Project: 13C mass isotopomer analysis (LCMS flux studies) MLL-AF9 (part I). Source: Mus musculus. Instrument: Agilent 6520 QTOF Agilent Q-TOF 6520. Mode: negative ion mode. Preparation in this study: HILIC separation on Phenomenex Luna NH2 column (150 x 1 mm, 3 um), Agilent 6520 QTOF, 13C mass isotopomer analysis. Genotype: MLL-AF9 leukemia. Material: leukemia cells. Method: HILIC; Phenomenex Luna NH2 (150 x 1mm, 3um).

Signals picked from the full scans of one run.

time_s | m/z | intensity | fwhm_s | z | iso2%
8 | 824.588 | 1.7e3 | 6 | - | -
9 | 235.181 | 1.4e3 | 5 | - | -
12 | 274.052 | 1.3e3 | 12 | - | -
14 | 443.234 | 2.1e3 | 12 | - | -
14 | 701.520 | 1.9e3 | 10 | - | -
15 | 331.096 | 1.2e3 | 6 | - | -
19 | 820.619 | 3.2e3 | 6 | - | -
21 | 274.048 | 1.6e3 | 6 | - | -
23 | 674.490 | 1.5e3 | 19 | - | -
25 | 235.180 | 1.8e3 | 52 | - | -
26 | 672.590 | 1.3e3 | 8 | - | -
27 | 824.585 | 1.6e3 | 27 | - | -
30 | 466.145 | 1.7e3 | 10 | - | -
32 | 674.491 | 1.3e3 | 7 | - | -
32 | 256.235 | 1.2e3 | 54 | - | -
33 | 326.033 | 1.5e3 | 22 | - | -
34 | 331.098 | 1.3e3 | 12 | - | -
35 | 865.573 | 1.2e3 | 12 | - | -
36 | 699.499 | 2.0e3 | 61 | - | -
36 | 704.610 | 1.5e3 | 17 | - | -
37 | 330.083 | 1.3e3 | 6 | - | -
39 | 466.155 | 1.8e3 | 11 | - | -
40 | 679.528 | 1.8e3 | 61 | - | -
41 | 800.504 | 2.0e3 | 30 | - | -
43 | 523.109 | 1.3e3 | 77 | - | -
44 | 443.234 | 2.1e3 | 26 | - | -
46 | 604.499 | 2.9e3 | 36 | - | -
46 | 271.099 | 2.6e3 | 81 | - | -
47 | 824.593 | 1.4e3 | 49 | - | -
51 | 687.611 | 2.0e3 | 53 | - | -
52 | 406.156 | 2.9e3 | 46 | - | -
52 | 331.101 | 1.3e3 | 13 | - | -
54 | 359.116 | 1.3e3 | 53 | - | -
55 | 466.157 | 1.8e3 | 14 | - | -
55 | 676.501 | 1.3e3 | 32 | - | -
56 | 717.530 | 1.5e3 | 35 | - | -
58 | 171.138 | 1.9e3 | 90 | - | -
59 | 326.035 | 2.0e3 | 61 | - | -
59 | 445.222 | 1.3e3 | 9 | - | -
63 | 407.155 | 1.3e3 | 75 | - | -
63 | 649.472 | 1.3e3 | 54 | 1 | -
64 | 800.502 | 2.3e3 | 51 | - | -
64 | 232.923 | 2.3e3 | 13 | - | -
65 | 673.486 | 2.9e3 | 28 | - | -
65 | 663.527 | 2.8e3 | 86 | - | -
65 | 664.547 | 1.2e3 | 35 | - | -
67 | 676.499 | 1.4e3 | 20 | - | -
69 | 656.569 | 1.4e3 | 56 | - | -
71 | 674.493 | 1.8e3 | 32 | - | -
71 | 850.652 | 1.7e3 | 52 | - | -
73 | 672.597 | 1.9e3 | 9 | - | -
73 | 822.626 | 1.3e3 | 7 | - | -
75 | 605.480 | 3.5e3 | 73 | - | -
81 | 630.507 | 1.9e3 | 51 | - | -
81 | 393.277 | 1.4e3 | 50 | - | -
82 | 606.492 | 1.5e3 | 13 | 1 | -
82 | 516.153 | 1.3e3 | 33 | - | -
82 | 517.275 | 1.2e3 | 71 | - | -
84 | 667.596 | 1.5e3 | 65 | - | -
84 | 784.552 | 1.4e3 | 26 | - | -
84 | 704.613 | 1.3e3 | 15 | - | -
85 | 443.235 | 2.1e3 | 18 | - | -
86 | 665.303 | 1.8e3 | 8 | - | -
87 | 679.522 | 2.1e3 | 36 | - | -
88 | 660.541 | 4.5e3 | 87 | - | -
88 | 629.496 | 4.1e3 | 51 | - | -
88 | 359.116 | 1.4e3 | 23 | - | -
88 | 121.029 | 1.3e3 | 60 | - | -
89 | 726.543 | 2.1e3 | 25 | - | -
89 | 669.609 | 1.8e3 | 57 | - | -
89 | 235.180 | 1.8e3 | 25 | - | -
89 | 656.571 | 1.8e3 | 18 | - | -
89 | 678.543 | 1.4e3 | 23 | - | -
89 | 644.593 | 1.4e3 | 80 | - | -
89 | 794.562 | 1.3e3 | 43 | - | -
90 | 652.543 | 5.0e3 | 30 | 1 | 63
90 | 832.626 | 2.8e3 | 11 | - | -
90 | 687.609 | 2.1e3 | 27 | - | -
90 | 997.014 | 2.0e3 | 12 | - | -
90 | 606.483 | 1.6e3 | 8 | - | -
90 | 756.565 | 1.4e3 | 9 | - | -
91 | 473.216 | 5.6e3 | 5 | - | -
91 | 409.262 | 3.2e3 | 5 | - | -
93 | 215.034 | 1.3e3 | 9 | - | -
94 | 388.131 | 5.7e3 | 9 | - | -
94 | 329.092 | 4.6e3 | 9 | - | -
94 | 316.063 | 2.1e3 | 10 | - | -
94 | 425.091 | 2.0e3 | 10 | - | -
94 | 502.245 | 1.7e3 | 9 | - | -
94 | 501.255 | 1.6e3 | 6 | - | -
94 | 457.187 | 1.3e3 | 6 | - | -
94 | 339.031 | 1.2e3 | 7 | - | -
95 | 331.102 | 4.8e3 | 11 | - | -
95 | 330.081 | 3.2e3 | 9 | - | -
95 | 317.093 | 2.6e3 | 9 | - | -
95 | 276.930 | 2.4e3 | 10 | - | -
95 | 333.104 | 2.3e3 | 11 | - | -
95 | 503.269 | 2.2e3 | 13 | - | -
95 | 261.056 | 1.9e3 | 14 | - | -
95 | 270.939 | 1.8e3 | 10 | - | -
95 | 260.918 | 1.8e3 | 10 | - | -
95 | 415.177 | 1.8e3 | 14 | - | -
95 | 450.106 | 1.7e3 | 6 | - | -
95 | 290.068 | 1.5e3 | 12 | - | -
95 | 458.215 | 1.4e3 | 13 | - | -
95 | 318.072 | 1.3e3 | 7 | - | -
95 | 545.279 | 1.3e3 | 6 | - | -
96 | 390.128 | 3.2e3 | 9 | - | -
96 | 288.067 | 2.7e3 | 10 | - | -
96 | 162.838 | 2.6e3 | 11 | - | -
96 | 276.047 | 2.6e3 | 8 | - | -
96 | 372.134 | 2.3e3 | 10 | - | -
96 | 486.248 | 2.2e3 | 18 | - | -
96 | 431.174 | 2.1e3 | 12 | - | -
96 | 303.078 | 2.0e3 | 10 | - | -
96 | 670.224 | 2.0e3 | 11 | - | -
96 | 517.265 | 1.9e3 | 11 | - | -
96 | 304.066 | 1.8e3 | 10 | - | -
96 | 311.910 | 1.8e3 | 10 | - | -
96 | 173.956 | 1.6e3 | 5 | - | -
96 | 198.954 | 1.5e3 | 30 | - | -
96 | 174.954 | 1.4e3 | 10 | - | -
96 | 433.177 | 1.4e3 | 5 | - | -
96 | 360.140 | 1.4e3 | 7 | - | -
96 | 310.900 | 1.3e3 | 6 | - | -
97 | 257.923 | 3.9e3 | 8 | - | -
97 | 389.123 | 3.1e3 | 9 | - | -
97 | 234.923 | 2.9e3 | 9 | - | -
97 | 259.918 | 2.9e3 | 9 | - | -
97 | 160.840 | 2.4e3 | 12 | - | -
97 | 134.893 | 2.0e3 | 11 | - | -
97 | 214.913 | 1.9e3 | 11 | - | -
97 | 195.032 | 1.8e3 | 12 | - | -
97 | 489.273 | 1.7e3 | 12 | - | -
97 | 292.892 | 1.7e3 | 8 | - | -
97 | 364.889 | 1.5e3 | 9 | - | -
97 | 488.258 | 1.5e3 | 9 | - | -
97 | 329.921 | 1.4e3 | 11 | - | -
97 | 305.072 | 1.4e3 | 8 | - | -
97 | 391.121 | 1.4e3 | 6 | - | -
98 | 312.907 | 5.3e3 | 9 | 1 | 53
98 | 330.918 | 5.2e3 | 9 | 1 | 41
98 | 130.888 | 4.6e3 | 5 | - | -
98 | 336.897 | 4.5e3 | 9 | 1 | 16
98 | 144.868 | 4.5e3 | 13 | - | -
98 | 128.891 | 4.0e3 | 5 | - | -
98 | 288.909 | 3.8e3 | 8 | - | -
98 | 136.935 | 2.6e3 | 11 | - | -
98 | 470.255 | 2.5e3 | 14 | - | -
98 | 132.884 | 2.5e3 | 4 | - | -
98 | 292.889 | 2.3e3 | 7 | - | -
98 | 161.841 | 2.2e3 | 11 | - | -
98 | 356.994 | 2.1e3 | 8 | - | -
98 | 472.245 | 2.1e3 | 12 | - | -
98 | 529.283 | 1.9e3 | 19 | - | -
98 | 513.291 | 1.8e3 | 8 | - | -
98 | 374.139 | 1.6e3 | 11 | - | -
98 | 196.902 | 1.6e3 | 8 | - | -
98 | 531.279 | 1.5e3 | 13 | - | -
98 | 648.289 | 1.4e3 | 7 | - | -
98 | 417.179 | 1.3e3 | 8 | - | -
99 | 634.245 | 5.9e3 | 10 | - | -
99 | 616.234 | 5.9e3 | 15 | 1 | 48
99 | 233.922 | 4.1e3 | 6 | - | -
99 | 192.957 | 3.2e3 | 10 | - | -
99 | 141.015 | 2.8e3 | 19 | - | -
99 | 159.843 | 2.8e3 | 9 | - | -
99 | 636.242 | 2.5e3 | 9 | - | -
99 | 148.862 | 2.3e3 | 11 | - | -
99 | 287.910 | 1.4e3 | 8 | - | -
99 | 358.154 | 1.3e3 | 9 | - | -
100 | 677.546 | 4.2e3 | 3 | - | -
100 | 146.865 | 3.7e3 | 12 | - | -
101 | 499.253 | 3.3e3 | 12 | - | -
101 | 465.158 | 2.7e3 | 4 | - | -
101 | 800.500 | 2.2e3 | 17 | - | -
101 | 197.806 | 1.8e3 | 17 | - | -
101 | 195.810 | 1.7e3 | 16 | - | -
102 | 541.256 | 3.6e3 | 5 | - | -
102 | 471.253 | 3.2e3 | 11 | - | -
102 | 487.278 | 2.9e3 | 22 | - | -
102 | 599.226 | 1.8e3 | 4 | - | -
103 | 648.268 | 1.8e3 | 6 | - | -
103 | 469.215 | 1.4e3 | 8 | - | -
104 | 497.251 | 6.0e3 | 11 | 1 | -
104 | 719.150 | 2.4e3 | 16 | 1 | -
104 | 684.237 | 1.8e3 | 6 | - | -
104 | 496.255 | 1.6e3 | 12 | - | -
104 | 695.559 | 1.6e3 | 10 | - | -
104 | 571.111 | 1.3e3 | 16 | - | -
105 | 723.594 | 4.5e3 | 10 | 1 | -
105 | 381.253 | 1.8e3 | 9 | - | -
105 | 513.285 | 1.7e3 | 14 | - | -
105 | 621.320 | 1.4e3 | 14 | - | -
105 | 794.170 | 1.4e3 | 11 | - | -
106 | 472.251 | 2.1e3 | 13 | - | -
106 | 647.127 | 1.5e3 | 17 | - | -
106 | 458.227 | 1.3e3 | 10 | - | -
106 | 401.195 | 1.3e3 | 21 | - | -
107 | 501.262 | 2.5e3 | 18 | 1 | -
107 | 517.276 | 2.1e3 | 10 | - | -
107 | 444.234 | 1.4e3 | 11 | - | -
108 | 531.296 | 1.4e3 | 13 | - | -
109 | 466.168 | 2.6e3 | 5 | - | -
109 | 809.586 | 2.1e3 | 5 | - | -
109 | 374.245 | 1.5e3 | 12 | - | -
109 | 697.331 | 1.5e3 | 7 | - | -
109 | 440.285 | 1.3e3 | 31 | - | -
109 | 608.290 | 1.3e3 | 14 | - | -
109 | 406.301 | 1.2e3 | 6 | - | -
110 | 424.142 | 4.4e3 | 26 | - | -
110 | 375.274 | 3.7e3 | 11 | - | -
110 | 343.169 | 3.3e3 | 16 | 1 | -
110 | 607.289 | 2.3e3 | 17 | 1 | 57
110 | 558.501 | 1.9e3 | 29 | - | -
110 | 297.046 | 1.7e3 | 28 | - | -
110 | 453.318 | 1.6e3 | 8 | - | -
110 | 242.175 | 1.5e3 | 20 | - | -
110 | 225.023 | 1.4e3 | 25 | - | -
111 | 375.278 | 3.2e3 | 24 | - | -
111 | 479.368 | 3.2e3 | 20 | - | -
111 | 387.273 | 2.3e3 | 11 | - | -
111 | 645.128 | 2.2e3 | 15 | - | -
111 | 371.278 | 1.8e3 | 11 | - | -
111 | 361.257 | 1.8e3 | 18 | - | -
111 | 219.174 | 1.6e3 | 11 | - | -
111 | 580.351 | 1.4e3 | 13 | - | -
112 | 313.079 | 5.7e3 | 26 | 1 | 22
112 | 437.289 | 4.3e3 | 16 | 1 | 107
112 | 463.323 | 3.6e3 | 14 | - | -
112 | 413.250 | 3.5e3 | 9 | - | -
112 | 519.109 | 3.3e3 | 19 | 1 | 59
112 | 530.299 | 3.1e3 | 18 | - | -
112 | 369.245 | 2.1e3 | 34 | - | -
112 | 241.075 | 1.9e3 | 9 | - | -
112 | 533.124 | 1.7e3 | 13 | 1 | -
112 | 475.347 | 1.6e3 | 12 | - | -
112 | 556.318 | 1.6e3 | 15 | - | -
112 | 436.288 | 1.3e3 | 13 | - | -
113 | 870.679 | 5.7e3 | 13 | - | -
113 | 821.618 | 3.8e3 | 11 | - | -
113 | 724.524 | 2.1e3 | 7 | - | -
113 | 721.148 | 1.8e3 | 17 | - | -
113 | 585.340 | 1.8e3 | 12 | 1 | -
113 | 823.611 | 1.6e3 | 7 | - | -
113 | 277.061 | 1.6e3 | 18 | - | -
113 | 480.307 | 1.6e3 | 11 | - | -
113 | 385.261 | 1.5e3 | 12 | - | -
113 | 444.136 | 1.4e3 | 10 | - | -
113 | 206.161 | 1.3e3 | 13 | - | -
113 | 453.169 | 1.3e3 | 10 | - | -
113 | 333.230 | 1.2e3 | 7 | - | -
114 | 702.549 | 6.0e3 | 9 | - | -
114 | 776.559 | 5.4e3 | 14 | 1 | -
114 | 804.603 | 4.9e3 | 15 | 1 | -
114 | 170.027 | 3.0e3 | 19 | - | -
114 | 554.341 | 2.4e3 | 13 | - | -
114 | 824.590 | 2.3e3 | 8 | - | -
114 | 277.057 | 2.0e3 | 20 | - | -
114 | 297.241 | 2.0e3 | 7 | - | -
114 | 769.555 | 1.6e3 | 28 | - | -
114 | 279.232 | 1.5e3 | 21 | - | -
114 | 532.301 | 1.4e3 | 12 | - | -
114 | 665.557 | 1.3e3 | 8 | - | -
114 | 376.279 | 1.3e3 | 16 | - | -
114 | 256.057 | 1.3e3 | 8 | - | -
114 | 810.613 | 1.3e3 | 8 | - | -
115 | 818.489 | 4.1e3 | 17 | 1 | -
115 | 774.551 | 1.5e3 | 7 | - | -
115 | 566.348 | 1.3e3 | 10 | - | -
115 | 303.231 | 1.3e3 | 15 | - | -
115 | 772.573 | 1.3e3 | 9 | - | -
116 | 778.577 | 5.4e3 | 16 | 1 | -
116 | 793.166 | 1.9e3 | 20 | - | -
116 | 795.166 | 1.7e3 | 23 | - | -
116 | 794.168 | 1.7e3 | 13 | - | -
116 | 516.310 | 1.3e3 | 8 | - | -
117 | 674.523 | 2.8e3 | 12 | - | -
117 | 882.647 | 2.1e3 | 15 | 1 | -
117 | 724.986 | 1.6e3 | 9 | - | -
118 | 754.564 | 4.0e3 | 30 | - | -
118 | 768.551 | 3.5e3 | 18 | - | -
118 | 871.685 | 3.2e3 | 16 | - | -
118 | 794.563 | 2.8e3 | 18 | - | -
118 | 873.702 | 2.8e3 | 14 | - | -
118 | 515.340 | 2.4e3 | 28 | - | -
118 | 792.576 | 2.1e3 | 15 | - | -
118 | 401.321 | 1.9e3 | 11 | - | -
118 | 856.641 | 1.5e3 | 14 | - | -
118 | 624.560 | 1.3e3 | 15 | - | -
118 | 480.372 | 1.3e3 | 17 | - | -
119 | 426.355 | 5.5e3 | 18 | - | -
119 | 539.320 | 3.3e3 | 16 | 1 | -
119 | 729.422 | 2.5e3 | 10 | 1 | -
119 | 765.398 | 2.4e3 | 16 | 1 | 54
119 | 311.294 | 2.1e3 | 12 | - | -
119 | 509.356 | 2.0e3 | 22 | - | -
119 | 336.325 | 2.0e3 | 13 | - | -
119 | 872.669 | 1.5e3 | 7 | - | -
119 | 462.361 | 1.3e3 | 13 | - | -
120 | 780.571 | 5.6e3 | 23 | 1 | -
120 | 599.524 | 5.5e3 | 14 | - | -
120 | 405.303 | 4.9e3 | 30 | - | -
120 | 625.503 | 4.8e3 | 9 | - | -
120 | 533.396 | 4.4e3 | 8 | 1 | -
120 | 477.356 | 3.8e3 | 11 | 1 | -
120 | 858.621 | 3.6e3 | 17 | 1 | -
120 | 676.553 | 3.3e3 | 10 | - | -
120 | 413.231 | 2.9e3 | 6 | - | -
120 | 756.575 | 2.8e3 | 16 | - | -
120 | 793.306 | 2.6e3 | 15 | 1 | -
120 | 281.247 | 2.5e3 | 22 | - | -
120 | 575.457 | 2.2e3 | 8 | - | -
120 | 793.573 | 2.0e3 | 12 | - | -
120 | 874.673 | 1.8e3 | 19 | - | -
120 | 333.226 | 1.6e3 | 21 | - | -
120 | 438.300 | 1.5e3 | 8 | - | -
120 | 910.689 | 1.2e3 | 11 | - | -
121 | 692.650 | 5.9e3 | 9 | - | -
121 | 694.663 | 5.6e3 | 22 | 1 | -
121 | 716.607 | 4.9e3 | 23 | - | -
121 | 782.629 | 4.8e3 | 11 | 1 | 26
121 | 798.632 | 3.2e3 | 7 | 1 | -
121 | 413.241 | 2.9e3 | 11 | - | -
121 | 574.494 | 2.7e3 | 21 | - | -
121 | 289.085 | 2.3e3 | 4 | - | -
121 | 717.595 | 2.0e3 | 20 | - | -
121 | 770.605 | 2.0e3 | 6 | - | -
121 | 577.450 | 1.8e3 | 9 | - | -
121 | 868.689 | 1.6e3 | 9 | - | -
121 | 569.366 | 1.4e3 | 14 | - | -
121 | 1091.243 | 1.4e3 | 15 | 1 | -
121 | 433.139 | 1.3e3 | 18 | - | -
122 | 850.653 | 4.1e3 | 22 | - | -
122 | 796.572 | 3.4e3 | 10 | 1 | -
122 | 810.659 | 2.7e3 | 12 | 1 | -
122 | 648.623 | 2.4e3 | 21 | - | -
122 | 795.605 | 2.4e3 | 26 | - | -
122 | 483.356 | 1.9e3 | 13 | - | -
122 | 515.424 | 1.7e3 | 11 | - | -
122 | 886.651 | 1.7e3 | 19 | 1 | 59
122 | 852.651 | 1.7e3 | 9 | - | -
122 | 373.303 | 1.7e3 | 15 | - | -
122 | 600.366 | 1.6e3 | 10 | - | -
122 | 665.300 | 1.5e3 | 28 | - | -
122 | 576.482 | 1.3e3 | 16 | - | -
122 | 758.604 | 1.3e3 | 14 | - | -
123 | 822.593 | 6.0e3 | 15 | 1 | 53
123 | 646.612 | 5.9e3 | 15 | 1 | -
123 | 687.403 | 5.6e3 | 9 | 1 | 45
123 | 709.645 | 3.2e3 | 8 | - | -
123 | 862.648 | 2.9e3 | 30 | 1 | 53
123 | 757.603 | 2.8e3 | 16 | 1 | -
123 | 860.635 | 2.7e3 | 26 | 1 | -
123 | 828.606 | 1.7e3 | 14 | - | -
123 | 436.318 | 1.4e3 | 6 | - | -
123 | 697.588 | 1.4e3 | 7 | - | -
123 | 297.049 | 1.4e3 | 15 | - | -
123 | 785.662 | 1.4e3 | 16 | - | -
124 | 149.009 | 3.0e3 | 26 | - | -
124 | 453.319 | 2.3e3 | 7 | - | -
124 | 816.612 | 2.1e3 | 19 | 1 | -
124 | 638.551 | 1.7e3 | 6 | - | -
124 | 566.549 | 1.7e3 | 9 | - | -
124 | 875.687 | 1.3e3 | 9 | - | -
124 | 795.308 | 1.2e3 | 9 | - | -
125 | 868.187 | 5.8e3 | 10 | - | -
125 | 459.366 | 3.2e3 | 19 | - | -
125 | 637.504 | 3.2e3 | 7 | - | -
125 | 407.154 | 2.9e3 | 8 | - | -
125 | 714.608 | 2.2e3 | 10 | - | -
125 | 618.495 | 1.5e3 | 7 | - | -
126 | 790.598 | 3.9e3 | 19 | 1 | 61
126 | 997.015 | 3.7e3 | 21 | - | -
126 | 612.556 | 3.3e3 | 11 | - | -
126 | 432.333 | 1.9e3 | 9 | - | -
126 | 377.295 | 1.5e3 | 14 | - | -
126 | 434.305 | 1.3e3 | 5 | - | -
127 | 435.321 | 5.4e3 | 14 | - | -
127 | 635.502 | 4.4e3 | 9 | - | -
127 | 599.367 | 3.7e3 | 24 | - | -
127 | 611.552 | 3.0e3 | 16 | - | -
127 | 799.565 | 1.4e3 | 11 | - | -
128 | 692.638 | 5.3e3 | 10 | - | -
128 | 372.302 | 5.1e3 | 16 | - | -
128 | 735.577 | 4.1e3 | 20 | - | -
128 | 634.529 | 2.9e3 | 9 | - | -
128 | 597.355 | 1.4e3 | 19 | - | -
128 | 467.173 | 1.3e3 | 13 | - | -
129 | 1015.226 | 5.8e3 | 11 | - | -
129 | 805.986 | 4.7e3 | 15 | - | -
129 | 737.561 | 2.6e3 | 17 | - | -
129 | 727.996 | 1.8e3 | 13 | - | -
129 | 717.579 | 1.7e3 | 12 | - | -
129 | 572.498 | 1.6e3 | 12 | - | -
129 | 873.689 | 1.3e3 | 8 | - | -
130 | 739.337 | 4.2e3 | 18 | - | -
130 | 374.300 | 2.1e3 | 15 | - | -
131 | 715.434 | 3.4e3 | 9 | 1 | 44
131 | 411.269 | 3.0e3 | 7 | - | -
